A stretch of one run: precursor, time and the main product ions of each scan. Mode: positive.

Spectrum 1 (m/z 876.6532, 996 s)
#m/e,INTENSITY
109.099,23
271.207,10
354.248,9
355.266,57
356.265,14
363.305,37
364.301,16
371.257,12
372.262,16
373.270,22
374.268,8
381.313,100
382.316,29
399.322,61
400.329,16
417.333,43
418.338,19
424.301,20
425.307,22
426.319,44
453.353,26
468.362,18
469.371,22
470.382,89
471.385,28
473.323,19
861.641,79
862.646,51

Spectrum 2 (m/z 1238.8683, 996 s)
#m/e,INTENSITY
353.246,5
355.262,29
356.264,7
371.255,26
372.260,6
373.272,67
374.276,13
389.267,8
391.282,8
424.305,100
425.306,28
426.320,44
427.319,10
429.256,2
799.570,2
815.560,5
816.565,3
817.579,21
818.581,9
830.578,16
831.576,10
832.589,52
833.591,27
834.605,84
835.607,35
836.611,6

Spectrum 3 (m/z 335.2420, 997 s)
#m/e,INTENSITY
89.040,27
91.048,29
95.081,21
105.065,23
107.096,40
109.064,26
116.051,24
119.079,45
121.061,55
133.104,22
149.094,28
151.099,21
259.079,24
261.246,29
271.120,23
275.063,51
283.182,25
289.076,25
291.207,40
300.176,22
301.215,34
305.199,22
308.095,31
317.162,28
318.208,24
319.240,100
320.047,36
333.205,26

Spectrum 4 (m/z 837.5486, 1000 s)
#m/e,INTENSITY
356.251,3
357.253,3
371.251,8
375.283,3
414.235,2
424.314,3
429.260,100
430.261,87
430.791,2
431.272,96
432.273,22
433.103,3
433.310,3
434.302,5
822.602,2
837.539,5

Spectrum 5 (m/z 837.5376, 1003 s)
#m/e,INTENSITY
317.235,2
325.074,2
335.340,2
359.258,3
369.161,2
371.259,11
376.260,2
382.217,3
396.287,3
402.348,2
414.650,2
415.324,3
419.882,2
424.299,6
429.258,100
430.261,60
431.273,60
432.264,17
433.289,5
434.266,4
445.230,14
446.236,5
447.219,3
453.248,3
454.165,2
475.314,4
495.410,3
598.296,2

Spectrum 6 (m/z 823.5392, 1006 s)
#m/e,INTENSITY
287.197,10
355.269,7
359.254,9
365.276,9
366.303,27
371.252,8
375.127,6
377.229,11
378.268,6
384.304,12
400.295,7
401.251,9
402.319,100
403.323,14
415.212,8
417.254,14
418.164,11
419.244,17
420.257,8
422.249,7
424.312,29
429.264,89
430.261,54
431.268,70
432.276,14
433.259,11
471.319,6
517.267,6

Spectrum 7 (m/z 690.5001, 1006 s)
#m/e,INTENSITY
283.057,24
284.066,16
286.267,50
287.084,16
295.193,14
307.208,27
323.238,25
335.214,13
337.226,13
353.249,29
355.253,24
359.246,21
365.244,30
371.255,25
377.226,18
399.252,14
403.259,15
414.301,18
423.285,27
424.310,44
426.324,18
429.261,31
431.277,16
673.481,100
674.467,56
687.451,18
688.233,23
688.439,35

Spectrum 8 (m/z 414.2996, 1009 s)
#m/e,INTENSITY
105.064,21
108.048,7
130.062,10
143.081,7
270.205,7
282.935,8
285.165,7
293.100,9
293.207,8
309.055,8
321.266,8
328.047,8
335.230,9
339.259,43
340.272,13
341.226,11
353.183,7
359.212,12
361.235,13
363.122,8
377.249,7
379.282,7
380.316,25
384.053,7
397.289,23
398.151,11
399.271,14
414.301,100

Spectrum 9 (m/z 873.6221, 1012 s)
#m/e,INTENSITY
297.077,7
321.229,5
339.276,15
340.284,5
355.268,6
356.298,5
371.254,11
372.256,15
373.260,7
414.301,93
415.303,42
416.308,10
424.309,25
425.306,22
426.307,12
427.274,7
429.259,8
432.315,40
433.309,12
450.322,100
451.318,36
452.330,21
467.349,45
468.367,19
469.342,9
471.300,6
472.309,17
858.578,7

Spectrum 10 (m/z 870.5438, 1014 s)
#m/e,INTENSITY
269.183,5
270.180,7
298.211,5
311.210,5
321.237,4
333.206,7
335.231,10
339.268,14
352.232,8
353.244,17
371.258,50
402.299,4
414.105,4
414.295,54
415.290,10
422.283,7
424.300,100
424.990,4
425.313,7
432.312,24
438.309,5
450.319,94
451.323,14
458.234,4
467.343,29
468.356,8
531.339,5
856.601,5

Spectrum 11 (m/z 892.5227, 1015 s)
#m/e,INTENSITY
285.000,29
289.136,26
314.084,26
327.141,28
387.164,26
395.186,32
411.249,26
424.297,100
436.222,27
436.316,28
441.266,27
445.219,27
446.290,59
456.302,38
472.314,51
473.361,39
474.192,27
481.179,28
488.080,30
489.287,29
497.120,28
515.132,28
542.118,48
569.357,28
584.277,44
594.119,30
691.197,33
824.389,36

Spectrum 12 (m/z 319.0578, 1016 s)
#m/e,INTENSITY
52.976,32
95.079,29
96.079,30
97.062,28
105.072,45
117.062,26
119.077,34
121.104,32
123.111,34
129.055,28
130.067,71
133.096,33
171.029,26
179.921,40
247.200,29
258.091,35
260.127,36
265.230,30
266.155,30
273.230,27
281.223,100
282.207,44
283.210,62
288.085,33
299.225,37
303.175,28
317.182,33
317.266,43

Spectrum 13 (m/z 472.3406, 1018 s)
#m/e,INTENSITY
91.048,21
95.018,16
105.069,30
106.073,17
109.062,34
130.075,22
131.061,17
145.096,25
280.136,18
291.119,22
311.098,16
315.173,16
357.259,19
358.160,20
382.318,23
394.316,17
399.318,36
412.312,20
417.315,50
435.329,25
436.312,80
453.225,18
454.319,100
455.114,22
455.340,32
456.297,16
470.179,24
470.319,49

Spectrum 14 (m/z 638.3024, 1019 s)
#m/e,INTENSITY
97.069,53
301.210,58
303.194,54
308.185,64
309.188,61
311.269,71
312.098,57
323.203,72
333.205,86
335.218,70
336.207,58
339.254,63
345.146,65
347.242,61
348.130,58
355.132,75
381.152,69
418.245,54
431.184,100
500.319,59
504.141,74
535.225,56
551.362,55
605.247,64
620.218,54
620.392,59
621.295,73
635.380,89

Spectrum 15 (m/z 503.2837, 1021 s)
#m/e,INTENSITY
66.891,51
91.051,24
109.104,24
119.085,31
120.090,32
279.171,100
280.176,45
282.210,26
289.142,43
297.095,25
339.223,22
341.161,26
344.189,89
347.101,26
369.222,22
372.190,43
385.181,22
430.250,27
433.301,27
449.263,25
451.316,28
466.272,41
471.301,32
483.319,25
485.220,43
486.210,23
487.298,50
501.306,49

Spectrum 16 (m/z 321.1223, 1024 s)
#m/e,INTENSITY
91.040,4
104.048,45
105.054,7
106.063,3
107.074,2
116.048,20
117.037,2
118.060,6
119.067,6
120.075,2
121.054,9
122.064,4
128.061,2
130.060,4
133.049,6
134.060,13
135.062,2
146.063,5
162.053,2
250.117,2
265.121,4
276.128,7
278.110,8
293.128,49
294.124,12
303.231,3
319.162,3
321.124,100

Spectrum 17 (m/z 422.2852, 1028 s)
#m/e,INTENSITY
101.058,5
121.063,5
142.077,4
145.104,4
263.080,12
273.206,4
281.095,6
291.081,5
292.083,5
293.195,6
309.082,54
309.209,5
310.092,14
335.243,6
353.242,35
369.243,15
370.233,4
371.257,100
372.260,17
376.163,11
385.250,5
387.244,7
389.262,11
404.174,5
404.268,10
406.270,3
420.273,8
422.286,66

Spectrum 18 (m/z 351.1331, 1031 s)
#m/e,INTENSITY
105.068,5
106.061,8
116.040,6
119.076,8
121.061,14
133.046,8
134.063,42
135.055,6
146.060,23
161.047,4
203.081,6
265.120,16
266.117,6
279.105,4
280.112,4
289.167,5
291.076,7
293.237,5
295.153,6
308.129,39
309.128,20
316.052,4
317.192,5
323.132,47
324.137,16
333.131,13
349.232,8
351.133,100

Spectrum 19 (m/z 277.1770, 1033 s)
#m/e,INTENSITY
96.038,9
97.097,7
105.071,11
109.082,10
115.057,8
119.119,9
121.063,20
122.063,12
123.077,6
131.087,8
145.108,14
146.093,14
155.079,10
172.083,10
241.144,2
251.071,2
258.074,7
259.141,8
262.139,10
263.982,9
272.864,5
274.090,7
274.340,4
275.087,100

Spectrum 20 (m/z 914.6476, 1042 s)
#m/e,INTENSITY
321.247,2
337.249,4
338.260,2
339.261,5
356.263,3
412.282,4
413.282,6
414.299,41
415.301,15
416.300,2
430.293,14
431.296,16
432.301,9
433.304,4
448.304,19
449.304,15
450.320,41
451.322,18
452.334,3
465.331,8
466.332,9
467.333,5
468.363,5
470.287,100
471.292,10
899.627,15
900.647,10

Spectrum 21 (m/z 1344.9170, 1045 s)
#m/e,INTENSITY
355.263,3
412.287,5
414.297,59
415.301,18
416.301,3
430.294,100
431.297,27
432.311,37
433.313,10
448.303,77
449.309,22
450.319,48
451.320,12
452.322,3
895.602,57
896.603,32
897.616,69
898.619,37
899.630,25
900.638,14
901.657,3

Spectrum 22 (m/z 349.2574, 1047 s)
#m/e,INTENSITY
97.057,43
107.078,86
118.061,43
120.078,100
125.092,43
133.063,42
145.107,50
179.206,59
271.124,45
275.100,52
288.060,37
289.088,44
290.176,52
292.151,51
293.088,47
295.226,45
297.215,77
299.014,45
303.090,49
303.224,45
306.062,76
308.173,60
314.224,47
316.178,37
331.227,94
332.217,53
336.719,60
347.225,60

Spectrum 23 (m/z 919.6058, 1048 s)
#m/e,INTENSITY
350.178,3
372.142,4
381.318,4
414.297,6
415.319,5
430.298,5
432.298,4
439.276,4
448.309,5
450.313,13
451.340,3
453.343,4
465.304,3
468.336,3
469.371,3
470.043,3
470.288,99
471.288,60
472.301,100
473.312,21
474.137,4
474.304,11
475.131,3
475.302,4
486.245,4
512.277,3
544.339,3
905.675,4

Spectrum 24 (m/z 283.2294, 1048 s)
#m/e,INTENSITY
91.103,13
95.080,83
96.079,19
103.059,51
105.077,41
108.089,19
111.114,26
115.092,29
117.069,44
119.073,37
121.099,49
129.064,23
130.060,100
145.100,29
160.930,19
253.084,26
254.166,29
263.123,29
264.123,11
265.096,28
265.230,27
266.159,19
267.146,10
268.173,13
270.043,26
271.997,27
274.089,24
281.115,82

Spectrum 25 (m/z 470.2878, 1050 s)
#m/e,INTENSITY
105.061,4
109.107,3
119.083,5
147.112,3
265.193,6
275.210,3
281.202,3
353.267,4
363.299,5
379.291,7
380.296,3
381.319,20
382.315,4
397.307,30
398.321,8
399.323,9
413.300,3
414.287,3
415.319,13
416.341,4
417.319,7
433.321,3
435.320,22
436.337,5
453.336,20
454.331,5
468.286,3
470.287,100

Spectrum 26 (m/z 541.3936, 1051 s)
#m/e,INTENSITY
107.083,24
117.088,96
121.097,30
124.120,22
257.085,30
261.144,47
266.109,23
329.092,22
330.137,26
335.136,29
336.225,22
354.209,23
371.272,26
372.257,44
394.173,29
397.117,100
398.112,27
403.239,29
408.124,24
409.257,32
412.250,24
429.275,23
446.190,23
471.314,29
485.291,31
525.240,23
526.322,29
539.231,67

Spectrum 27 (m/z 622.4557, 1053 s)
#m/e,INTENSITY
98.088,2
130.066,3
268.117,2
305.007,2
307.201,2
313.162,2
317.198,2
321.202,2
323.224,16
324.223,4
326.075,2
348.130,2
351.228,2
375.272,2
380.130,2
380.329,49
381.332,14
382.354,3
398.349,3
428.057,2
477.277,2
509.385,3
538.419,2
550.173,2
604.260,2
606.339,3
620.326,4
622.451,100

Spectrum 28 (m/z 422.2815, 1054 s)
#m/e,INTENSITY
98.060,10
105.063,15
107.083,10
119.087,9
129.067,12
145.097,10
275.246,9
277.202,10
287.040,9
291.077,12
293.202,10
310.206,8
321.224,9
335.235,16
353.241,46
354.264,8
367.252,10
369.254,10
371.258,100
372.259,18
385.251,18
386.242,26
387.252,12
389.262,17
403.252,45
404.248,10
420.129,12
422.287,88

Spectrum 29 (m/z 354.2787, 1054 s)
#m/e,INTENSITY
89.037,43
93.063,47
96.040,63
107.061,64
109.101,64
123.079,43
128.066,61
255.218,48
256.098,48
269.119,46
276.201,49
277.218,49
283.204,45
293.102,46
293.220,67
294.238,48
295.228,73
301.212,100
302.229,65
303.253,83
317.212,60
319.107,50
319.231,59
320.224,62
323.037,50
336.122,65
337.231,69
338.277,62

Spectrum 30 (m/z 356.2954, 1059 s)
#m/e,INTENSITY
91.050,12
105.066,45
119.082,24
123.074,13
131.091,11
133.097,17
144.065,11
260.069,11
261.193,17
266.179,14
277.212,12
278.107,19
295.223,19
296.220,17
297.125,12
297.240,17
301.218,25
302.241,13
307.038,12
311.086,15
319.207,29
321.240,31
322.248,17
328.225,12
338.272,16
339.263,100
340.276,15
341.211,14

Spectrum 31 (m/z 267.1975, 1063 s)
#m/e,INTENSITY
91.049,100
93.067,57
95.001,5
95.922,16
97.062,49
97.123,35
105.066,91
107.085,32
108.036,38
109.074,18
121.073,18
125.091,27
126.921,15
133.069,44
140.050,51
143.088,41
165.059,9
218.091,44
235.067,34
264.996,19
265.209,56

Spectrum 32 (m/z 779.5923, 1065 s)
#m/e,INTENSITY
100.074,3
107.083,2
319.241,6
321.247,4
337.254,35
338.254,17
339.268,9
351.230,3
354.277,19
355.266,26
356.286,21
357.296,4
372.289,55
373.288,23
374.301,15
389.263,7
390.296,100
391.174,3
391.300,47
392.312,38
393.313,9
394.295,2
413.281,2
453.305,3
779.588,24

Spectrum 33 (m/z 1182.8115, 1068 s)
#m/e,INTENSITY
371.254,3
389.268,100
390.269,30
391.274,4
411.247,10
412.271,3
452.270,4
777.527,55
778.530,28
779.532,9
799.509,11
800.502,2

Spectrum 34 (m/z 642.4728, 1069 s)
#m/e,INTENSITY
302.084,3
307.191,15
308.183,3
309.197,3
323.215,7
327.273,3
339.147,3
341.209,6
344.102,4
355.110,3
357.211,13
358.206,4
359.212,40
360.217,6
361.230,5
372.280,4
389.272,10
390.124,3
390.269,4
407.139,3
412.272,3
451.308,3
568.901,3
604.326,3
607.415,4
640.239,4
640.362,4
642.467,100

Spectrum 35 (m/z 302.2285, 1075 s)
#m/e,INTENSITY
91.050,28
93.066,9
95.081,29
96.086,9
97.060,4
100.080,4
103.049,4
105.069,38
106.066,5
107.086,15
109.084,11
111.079,24
117.067,4
119.082,30
121.095,9
122.094,3
123.082,3
129.075,3
133.102,9
135.077,8
137.104,7
151.111,8
165.111,3
249.182,15
250.187,4
267.194,100
268.195,22
285.209,7

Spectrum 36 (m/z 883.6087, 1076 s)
#m/e,INTENSITY
135.087,4
303.096,3
307.171,3
388.243,3
397.299,3
421.249,4
424.311,8
427.224,3
438.202,3
438.323,9
441.273,3
449.277,3
453.295,90
454.307,100
455.299,58
456.291,19
457.215,5
461.325,3
462.230,3
463.184,5
484.365,3
495.234,3
496.033,4
509.126,5
557.272,3
569.345,3
587.324,4
710.927,4

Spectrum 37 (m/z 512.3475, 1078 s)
#m/e,INTENSITY
111.057,47
124.077,100
130.060,86
242.076,44
274.088,79
284.142,43
289.134,46
295.145,55
303.052,73
337.232,61
339.289,69
345.118,43
349.994,42
377.194,48
405.200,43
413.257,62
415.049,45
423.279,47
441.307,65
447.150,43
457.166,42
457.295,47
459.266,68
469.218,71
474.305,54
475.102,43
477.300,96
510.288,45

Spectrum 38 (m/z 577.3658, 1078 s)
#m/e,INTENSITY
121.115,16
130.093,17
131.087,18
271.205,33
272.189,15
274.098,28
307.060,16
307.189,46
327.118,15
328.238,18
336.095,14
355.248,21
370.115,14
414.309,14
415.316,100
416.321,93
422.209,16
463.266,31
490.243,16
501.231,17
522.129,17
540.201,17
542.331,15
559.266,29
559.422,15
560.346,15
561.343,30
575.339,27

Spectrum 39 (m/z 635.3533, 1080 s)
#m/e,INTENSITY
119.082,13
299.110,16
307.187,19
311.114,42
312.106,15
323.124,41
325.127,35
333.198,13
337.129,34
339.144,51
340.143,24
351.146,21
353.163,19
363.150,19
365.151,28
389.160,12
405.197,22
563.297,14
581.315,39
582.323,12
592.335,13
599.316,100
600.333,69
601.341,21
617.335,63
618.335,26
632.279,14
633.345,37

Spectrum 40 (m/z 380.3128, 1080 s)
#m/e,INTENSITY
94.065,10
100.069,10
105.072,37
107.088,10
117.066,20
122.068,11
123.917,9
271.193,24
272.067,10
281.210,9
285.078,10
294.036,13
299.229,39
300.235,15
308.245,10
309.203,10
318.063,11
318.214,16
325.162,15
327.225,41
335.093,14
336.287,75
345.234,41
360.199,13
362.263,23
363.130,16
378.189,18
378.313,100

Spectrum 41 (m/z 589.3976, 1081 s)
#m/e,INTENSITY
98.090,2
107.050,3
126.030,2
265.189,2
299.246,2
305.086,2
307.185,18
308.196,2
316.110,3
323.233,2
334.135,3
337.206,3
396.328,3
407.323,3
425.314,2
442.328,11
443.334,3
455.344,3
471.346,2
472.338,6
496.138,3
517.401,2
559.387,17
560.390,8
569.323,2
571.378,7
572.396,6
589.395,100

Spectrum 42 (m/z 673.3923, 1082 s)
#m/e,INTENSITY
238.014,31
279.194,25
279.264,26
298.154,25
307.182,54
311.212,56
318.241,26
335.145,29
337.184,32
342.165,36
345.150,30
354.163,33
366.294,26
372.189,48
376.112,25
379.244,42
380.195,38
410.220,26
414.281,26
438.345,26
447.282,34
485.285,70
517.141,30
584.346,100
594.335,26
601.347,28
603.456,28
671.393,60

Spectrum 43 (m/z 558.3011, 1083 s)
#m/e,INTENSITY
98.096,1
109.100,1
110.061,1
117.093,1
262.075,1
290.110,1
304.101,2
307.182,2
323.227,1
333.202,1
335.209,1
345.112,1
346.154,1
416.200,1
442.206,1
463.219,1
485.314,1
503.351,1
521.302,1
522.290,1
539.292,1
540.296,5
541.290,1
555.300,1
555.544,1
556.265,2
556.401,1
558.301,100

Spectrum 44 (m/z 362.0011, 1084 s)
#m/e,INTENSITY
105.066,10
107.051,8
121.057,6
153.069,6
267.992,11
268.992,10
269.999,6
273.214,6
277.076,6
282.004,22
287.109,6
296.997,6
307.300,7
315.150,51
315.997,100
316.144,13
316.994,8
317.807,6
317.995,10
327.223,6
329.985,6
343.235,10
343.992,80
344.220,8
344.998,9
345.986,12
360.218,18
362.005,30

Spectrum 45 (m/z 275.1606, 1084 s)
#m/e,INTENSITY
91.054,35
105.057,10
107.081,10
111.024,12
115.050,18
119.084,7
120.084,7
127.114,11
128.845,4
129.057,14
134.054,13
139.106,9
142.101,10
148.102,10
229.079,8
235.826,9
257.072,12
257.827,6
258.068,20
259.084,100
260.080,6
272.287,12
273.117,7
273.291,26

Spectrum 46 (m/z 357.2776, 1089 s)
#m/e,INTENSITY
91.057,3
93.062,7
96.077,3
97.063,3
99.047,5
105.072,10
107.082,12
109.096,3
110.108,2
116.045,3
117.069,5
119.084,9
131.081,5
215.250,2
261.193,6
270.188,2
275.202,4
276.210,3
278.191,2
287.200,3
313.158,3
320.221,3
321.242,5
339.082,3
339.272,4
340.268,4
341.196,3
357.279,100

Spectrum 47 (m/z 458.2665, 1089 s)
#m/e,INTENSITY
91.051,10
105.066,11
109.092,7
119.085,10
131.046,6
267.156,5
277.124,5
289.150,8
328.960,5
343.163,7
345.214,7
369.208,18
387.208,51
388.208,9
389.201,17
405.216,29
406.214,7
407.207,9
412.132,6
421.236,7
423.225,100
424.228,27
425.225,44
439.216,5
441.316,5
443.220,5
456.148,6
456.292,9

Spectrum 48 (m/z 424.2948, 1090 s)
#m/e,INTENSITY
105.064,21
130.064,18
263.110,15
269.186,11
279.201,12
293.204,46
305.089,14
311.209,14
312.221,11
317.257,13
327.184,12
336.117,17
351.214,12
353.239,38
354.240,12
355.266,20
370.240,20
371.247,98
372.244,25
373.280,33
387.238,31
388.255,27
389.169,11
389.285,17
406.287,17
408.114,11
408.306,12
422.283,100

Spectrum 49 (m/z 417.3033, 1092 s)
#m/e,INTENSITY
91.046,4
97.060,4
105.067,12
107.090,5
109.080,4
132.102,18
297.221,3
298.228,5
299.228,4
302.090,10
310.243,6
323.223,9
334.306,16
346.263,4
352.312,6
357.277,21
362.305,4
363.264,6
380.317,100
381.298,50
382.305,11
383.281,9
387.123,6
397.269,6
398.249,4
399.299,12
401.263,5
415.274,5

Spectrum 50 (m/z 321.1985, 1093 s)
#m/e,INTENSITY
91.050,4
97.056,4
98.098,6
105.068,5
107.081,11
111.128,6
118.067,4
119.085,5
123.115,5
131.079,4
131.974,4
133.096,4
136.113,6
256.977,6
264.777,6
266.208,8
267.232,5
274.169,4
275.229,5
276.199,5
277.212,6
284.229,9
287.180,5
290.088,5
302.078,9
319.093,5
319.188,9
321.200,100

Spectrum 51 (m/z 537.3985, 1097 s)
#m/e,INTENSITY
103.052,78
159.105,55
160.033,46
277.198,50
290.208,58
294.092,62
298.123,59
317.084,46
355.253,77
364.131,58
369.214,49
374.278,74
391.175,81
391.267,81
399.047,51
404.235,65
407.174,46
457.322,72
458.343,51
467.319,73
485.297,59
501.336,100
517.175,51
518.185,91
520.350,92
521.231,54
534.203,65
535.258,64

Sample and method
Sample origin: Bacteria (unidentified marine isolate)
Mass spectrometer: micrOTOF-Q II
Insecticidal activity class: C
Medium: A1 liquid medium
Extract: ethyl acetate
Material: bacterial culture extract
Method: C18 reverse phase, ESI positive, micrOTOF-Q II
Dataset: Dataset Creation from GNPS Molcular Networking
